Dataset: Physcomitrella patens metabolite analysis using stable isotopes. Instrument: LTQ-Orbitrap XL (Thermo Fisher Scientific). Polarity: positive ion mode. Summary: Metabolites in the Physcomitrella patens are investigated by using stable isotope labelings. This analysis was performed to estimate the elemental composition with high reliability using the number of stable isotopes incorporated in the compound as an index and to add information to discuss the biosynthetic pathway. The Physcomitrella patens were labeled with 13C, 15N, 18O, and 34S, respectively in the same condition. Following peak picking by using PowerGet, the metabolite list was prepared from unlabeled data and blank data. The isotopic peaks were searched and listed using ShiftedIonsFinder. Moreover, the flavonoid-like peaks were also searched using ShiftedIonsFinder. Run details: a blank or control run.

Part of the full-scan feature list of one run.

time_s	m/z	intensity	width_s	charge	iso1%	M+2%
62	158.958	7.4e3	26	-	-	-
62	306.191	3.4e3	103	-	-	-
65	141.953	5.5e3	74	-	-	-
65	577.998	4.4e3	20	-	-	-
67	577.961	5.2e3	32	-	-	-
67	170.982	4.4e3	15	-	-	-
67	577.947	3.6e3	22	-	-	-
70	492.390	4.0e3	202	-	-	-
75	182.982	9.1e3	32	-	-	-
75	199.992	4.3e3	42	-	-	-
75	227.979	3.4e3	27	-	-	-
77	205.962	5.0e3	58	-	-	-
79	135.102	1.5e4	76	-	-	-
79	1121.997	3.5e3	39	-	-	-
89	129.127	4.5e3	56	-	-	-
89	577.868	3.7e3	86	-	-	-
92	295.267	7.9e3	144	-	-	-
92	577.903	3.9e3	17	-	-	-
92	787.254	3.6e3	132	-	-	-
94	160.964	5.0e3	52	-	-	-
94	155.993	3.3e3	23	-	-	-
94	111.521	3.3e3	69	-	-	-
97	112.018	1.6e4	74	-	-	-
99	184.003	1.5e4	108	-	-	-
99	158.949	1.5e4	28	-	-	-
99	370.226	1.3e4	20	-	-	-
99	478.279	1.1e4	15	-	-	-
99	299.913	1.0e4	64	-	-	-
99	197.980	8.0e3	25	-	-	-
99	241.002	7.9e3	25	-	-	-
99	586.333	5.0e3	18	-	-	-
99	802.440	4.7e3	13	-	-	-
99	313.929	4.6e3	55	-	-	-
99	203.971	3.9e3	64	-	-	-
99	235.153	3.9e3	28	-	-	-
99	343.207	3.5e3	28	-	-	-
107	110.522	1.3e4	35	-	-	-
110	181.988	6.8e3	20	-	-	-
110	199.984	4.5e3	45	-	-	-
110	578.095	4.1e3	25	-	-	-
110	104.009	4.0e3	40	-	-	-
110	578.144	3.4e3	17	-	-	-
110	582.207	3.3e3	50	-	-	-
112	328.915	1.2e4	93	-	-	-
112	247.943	9.7e3	84	-	-	-
112	163.046	5.9e3	64	-	-	-
112	321.882	5.4e3	83	-	-	-
112	161.050	5.2e3	76	-	-	-
112	285.894	3.6e3	23	-	-	-
112	578.209	3.5e3	18	-	-	-
112	185.023	3.5e3	81	-	-	-
115	786.253	6.0e3	192	-	-	-
115	148.019	5.5e3	44	-	-	-
115	217.986	4.2e3	59	-	-	-
117	197.980	5.7e3	75	-	-	-
117	577.888	5.3e3	7	-	-	-
120	393.220	5.8e3	91	-	-	-
120	264.132	4.8e3	60	-	-	-
120	421.251	4.0e3	27	-	-	-
122	577.931	4.4e3	41	-	-	-
125	182.988	7.2e3	32	-	-	-
127	182.982	8.5e3	10	-	-	-
127	438.254	5.4e3	32	-	-	-
127	578.081	4.1e3	44	-	-	-
129	168.484	3.4e3	80	-	-	-
132	111.522	4.3e3	73	-	-	-
134	158.958	1.3e4	15	-	-	-
134	181.988	5.6e3	29	-	-	-
139	228.986	6.9e3	39	-	-	-
139	198.717	5.8e3	19	-	-	-
139	186.951	3.6e3	19	-	-	-
142	276.897	1.5e4	133	-	-	-
142	110.522	1.1e4	17	-	-	-
142	275.889	8.0e3	121	-	-	-
142	102.128	5.6e3	103	-	-	-
142	157.122	4.0e3	39	-	-	-
142	577.903	3.9e3	41	-	-	-
142	183.982	3.8e3	17	-	-	-
142	449.814	3.8e3	159	-	-	-
144	199.991	8.1e3	34	-	-	-
144	160.965	6.7e3	51	-	-	-
144	577.959	5.0e3	15	-	-	-
144	224.988	5.0e3	46	-	-	-
144	253.220	3.8e3	86	-	-	-
146	369.196	5.5e3	121	-	-	-
146	198.712	5.4e3	10	-	-	-
146	860.272	5.1e3	151	-	-	-
146	159.958	3.6e3	83	-	-	-
149	577.943	4.7e3	46	-	-	-
149	153.982	4.1e3	63	-	-	-
149	273.258	3.3e3	19	-	-	-
151	158.949	8.7e3	36	-	-	-
154	186.952	6.8e3	17	-	-	-
154	186.959	6.7e3	19	-	-	-
154	199.983	6.0e3	67	-	-	-
154	198.710	5.5e3	12	-	-	-
154	141.955	4.1e3	58	-	-	-
154	408.788	3.5e3	49	-	-	-
156	182.988	6.1e3	36	-	-	-
156	156.976	5.4e3	63	-	-	-
156	577.949	4.0e3	22	-	-	-
158	522.203	4.7e3	126	-	-	-
158	133.557	4.3e3	80	-	-	-
158	188.616	3.9e3	71	-	-	-
161	109.022	8.8e3	122	-	-	-
161	219.538	6.3e3	82	-	-	-
161	200.984	4.9e3	138	-	-	-
161	334.295	4.6e3	203	-	-	-
161	234.959	3.5e3	34	-	-	-
163	110.522	1.1e4	34	-	-	-
163	228.986	7.2e3	22	-	-	-
163	173.989	6.6e3	95	-	-	-
163	578.025	4.4e3	29	-	-	-
163	363.790	3.9e3	168	-	-	-
166	200.988	9.8e3	136	-	-	-
166	102.013	5.1e3	103	-	-	-
166	198.702	4.5e3	19	-	-	-
168	202.009	4.2e3	125	-	-	-
170	186.953	5.0e3	17	-	-	-
170	277.965	4.8e3	77	-	-	-
170	232.170	4.0e3	119	-	-	-
173	149.956	1.7e4	103	-	-	-
173	112.018	1.2e4	10	-	-	-
173	170.469	6.7e3	101	-	-	-
173	305.894	3.4e3	34	-	-	-
175	410.223	7.9e3	128	-	-	-
175	294.863	3.4e3	51	-	-	-
178	160.957	1.4e4	125	-	-	-
178	175.952	3.9e3	77	-	-	-
178	578.184	3.8e3	53	-	-	-
180	198.694	7.6e3	19	-	-	-
183	472.436	1.6e4	286	1	37	-
183	112.018	1.1e4	12	-	-	-
183	312.113	8.1e3	109	-	-	-
183	198.689	6.2e3	17	-	-	-
183	225.081	4.3e3	19	-	-	-
183	117.935	3.6e3	133	-	-	-
183	158.970	3.4e3	26	-	-	-
185	218.024	1.5e4	126	-	-	-
185	578.044	6.5e3	12	-	-	-
185	578.075	6.3e3	17	-	-	-
185	376.379	5.7e3	146	-	-	-
185	202.951	5.4e3	95	-	-	-
185	578.062	4.5e3	17	-	-	-
185	216.978	4.3e3	50	-	-	-
185	127.506	4.2e3	96	-	-	-
185	111.522	3.9e3	26	-	-	-
185	577.999	3.8e3	36	-	-	-
185	578.122	3.7e3	19	-	-	-
185	472.678	3.4e3	105	-	-	-
187	110.522	8.1e3	10	-	-	-
187	262.050	4.1e3	118	-	-	-
190	186.953	8.0e3	29	-	-	-
190	158.949	7.8e3	19	-	-	-
190	199.984	6.5e3	72	-	-	-
190	182.981	5.7e3	36	-	-	-
190	578.018	3.9e3	12	-	-	-
192	215.024	4.7e3	133	-	-	-
192	146.973	3.7e3	29	-	-	-
192	285.066	3.5e3	119	-	-	-
194	273.066	9.1e3	133	-	-	-
199	158.965	8.8e3	38	-	-	-
199	158.949	5.8e3	10	-	-	-
199	198.685	5.7e3	22	-	-	-
202	578.090	5.9e3	22	-	-	-
202	230.984	5.5e3	46	-	-	-
202	160.965	4.9e3	17	-	-	-
202	131.162	4.1e3	65	-	-	-
202	107.517	3.6e3	82	-	-	-
202	396.035	3.4e3	46	-	-	-
207	115.017	1.2e4	151	-	-	-
207	240.181	7.8e3	219	-	-	-
207	243.019	6.7e3	149	-	-	-
207	202.988	5.2e3	82	-	-	-
207	578.142	4.8e3	19	-	-	-
207	188.644	4.3e3	106	-	-	-
207	162.956	4.0e3	126	-	-	-
207	578.038	3.7e3	38	-	-	-
207	197.933	3.5e3	31	-	-	-
209	187.957	1.5e4	178	-	-	-
209	112.018	1.3e4	48	-	-	-
209	438.218	8.1e3	144	-	-	-
209	214.004	7.1e3	14	-	-	-
209	158.154	6.6e3	155	-	-	-
209	425.222	6.4e3	17	-	-	-
209	188.627	5.5e3	143	-	-	-
209	832.241	5.4e3	43	-	-	-
209	188.632	5.1e3	146	-	-	-
209	578.302	4.6e3	24	-	-	-
209	159.958	4.6e3	34	-	-	-
209	578.277	4.5e3	31	-	-	-
209	280.212	4.3e3	58	-	-	-
209	578.383	4.0e3	29	-	-	-
209	277.061	3.9e3	151	-	-	-
209	334.332	3.7e3	69	-	-	-
209	466.249	3.7e3	14	-	-	-
209	438.254	3.5e3	17	-	-	-
209	143.997	3.5e3	31	-	-	-
209	250.201	3.4e3	111	-	-	-
209	203.983	3.3e3	29	-	-	-
